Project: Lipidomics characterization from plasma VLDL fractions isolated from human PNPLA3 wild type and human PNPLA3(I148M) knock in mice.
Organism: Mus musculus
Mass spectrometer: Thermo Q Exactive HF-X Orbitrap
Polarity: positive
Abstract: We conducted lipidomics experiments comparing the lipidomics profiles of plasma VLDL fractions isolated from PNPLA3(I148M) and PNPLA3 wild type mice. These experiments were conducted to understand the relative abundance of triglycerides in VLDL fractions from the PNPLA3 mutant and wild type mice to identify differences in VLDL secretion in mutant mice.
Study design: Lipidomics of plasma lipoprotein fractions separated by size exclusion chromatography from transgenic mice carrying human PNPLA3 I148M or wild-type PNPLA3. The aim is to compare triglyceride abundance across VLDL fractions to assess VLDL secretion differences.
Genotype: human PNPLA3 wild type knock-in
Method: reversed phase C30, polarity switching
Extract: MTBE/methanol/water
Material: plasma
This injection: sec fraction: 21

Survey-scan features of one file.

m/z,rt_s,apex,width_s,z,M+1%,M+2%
432.2384,1499,2.1e5,147,-,-,-
214.1802,1499,1.9e5,26,-,-,-
257.1361,1499,1.8e5,57,-,-,-
406.2931,1499,1.8e5,41,-,-,-
288.2534,1499,1.8e5,10,-,-,-
277.2021,1500,1.7e5,16,-,-,-
313.9963,1500,1.6e5,18,-,-,-
743.6777,1500,1.6e5,19,-,-,-
264.1812,1500,1.6e5,26,-,-,-
257.1146,1500,1.5e5,13,-,-,-
204.1344,1500,1.3e5,6,-,-,-
989.8627,1500,3.0e5,144,-,-,-
1099.0932,1500,2.1e5,24,-,-,-
571.4618,1500,1.9e5,48,-,-,-
338.2176,1500,1.6e5,34,-,-,-
295.1513,1500,1.4e5,8,-,-,-
230.1753,1500,1.4e5,11,-,-,-
349.2345,1500,1.4e5,12,-,-,-
309.1668,1500,1.2e5,15,-,-,-
524.3674,1501,2.0e5,20,-,-,-
477.4785,1501,1.7e5,31,-,-,-
1049.1312,1501,1.5e5,12,-,-,-
739.6030,1501,1.5e5,6,-,-,-
327.2020,1501,1.3e5,5,-,-,-
414.2699,1501,1.2e5,10,-,-,-
211.0965,1502,1.2e5,5,-,-,-
518.2602,1503,1.9e5,67,-,-,-
475.3934,1503,1.3e5,18,-,-,-
245.1610,1503,1.3e5,7,-,-,-
378.3213,1504,1.8e5,6,-,-,-
224.8462,1504,1.7e5,8,-,-,-
249.0959,1504,1.5e5,9,-,-,-
215.1254,1505,5.6e5,158,-,-,-
344.1762,1505,4.0e5,144,-,-,-
409.3122,1505,3.9e5,145,-,-,-
369.2978,1505,2.7e5,140,-,-,-
735.6383,1505,1.9e5,25,-,-,-
233.1011,1505,1.6e5,6,-,-,-
994.0721,1505,1.5e5,6,-,-,-
222.1714,1505,1.3e5,5,-,-,-
231.1202,1506,2.7e5,147,-,-,-
308.2432,1506,2.4e5,216,-,-,-
637.6249,1506,2.2e5,24,-,-,-
669.6284,1506,2.2e5,59,-,-,-
452.3584,1506,2.1e5,36,-,-,-
1155.1555,1506,1.8e5,7,-,-,-
430.3644,1506,1.7e5,16,-,-,-
263.0815,1506,1.6e5,12,-,-,-
218.1082,1506,1.6e5,17,-,-,-
384.3474,1506,1.6e5,21,-,-,-
293.1970,1506,1.5e5,17,-,-,-
310.1123,1506,1.5e5,27,-,-,-
549.5380,1506,1.4e5,15,-,-,-
311.2078,1506,1.3e5,10,-,-,-
224.8485,1507,1.7e5,6,-,-,-
1071.9400,1507,1.5e5,19,-,-,-
225.2074,1507,1.2e5,7,-,-,-
299.1097,1507,4.7e5,149,-,-,-
215.1755,1507,2.5e5,147,-,-,-
744.6742,1508,2.0e5,90,-,-,-
466.3759,1508,1.5e5,16,-,-,-
339.2505,1508,1.3e5,9,-,-,-
668.6172,1509,1.7e5,11,-,-,-
496.3852,1509,1.6e5,11,-,-,-
369.2612,1509,1.4e5,11,-,-,-
278.2690,1510,1.5e5,11,-,-,-
420.3317,1510,1.4e5,6,-,-,-
686.6553,1510,1.4e5,10,-,-,-
247.1548,1510,1.3e5,3,-,-,-
969.8912,1511,1.4e5,14,-,-,-
524.3675,1511,1.3e5,6,-,-,-
1007.8643,1512,4.2e5,136,-,-,-
294.1554,1512,2.5e5,22,-,-,-
311.2558,1512,2.2e5,144,-,-,-
1043.0303,1512,1.9e5,23,-,-,-
965.0367,1512,1.7e5,8,-,-,-
288.1301,1512,1.5e5,12,-,-,-
335.9783,1512,1.4e5,14,-,-,-
357.1519,1512,1.3e5,10,-,-,-
542.4270,1513,2.0e5,52,-,-,-
739.5726,1514,5.1e5,95,-,-,-
517.2567,1514,5.1e5,144,-,-,-
373.1832,1514,2.1e5,37,-,-,-
272.1858,1514,1.8e5,11,-,-,-
301.1264,1514,1.7e5,9,-,-,-
533.5410,1514,1.2e5,5,-,-,-
549.5379,1514,1.4e5,5,-,-,-
388.2543,1516,2.7e5,109,-,-,-
245.1361,1516,1.4e5,14,-,-,-
571.4617,1516,1.3e5,7,-,-,-
341.2662,1517,5.0e5,145,-,-,-
253.1407,1517,4.6e5,301,-,-,-
201.1598,1517,3.0e5,216,-,-,-
240.1706,1517,2.3e5,216,-,-,-
208.1445,1517,1.5e5,4,-,-,-
297.1221,1518,4.6e5,211,-,-,-
385.2926,1518,3.7e5,11,-,-,-
331.2092,1518,2.4e5,122,-,-,-
248.1121,1518,2.3e5,145,-,-,-
204.1241,1518,2.0e5,139,-,-,-
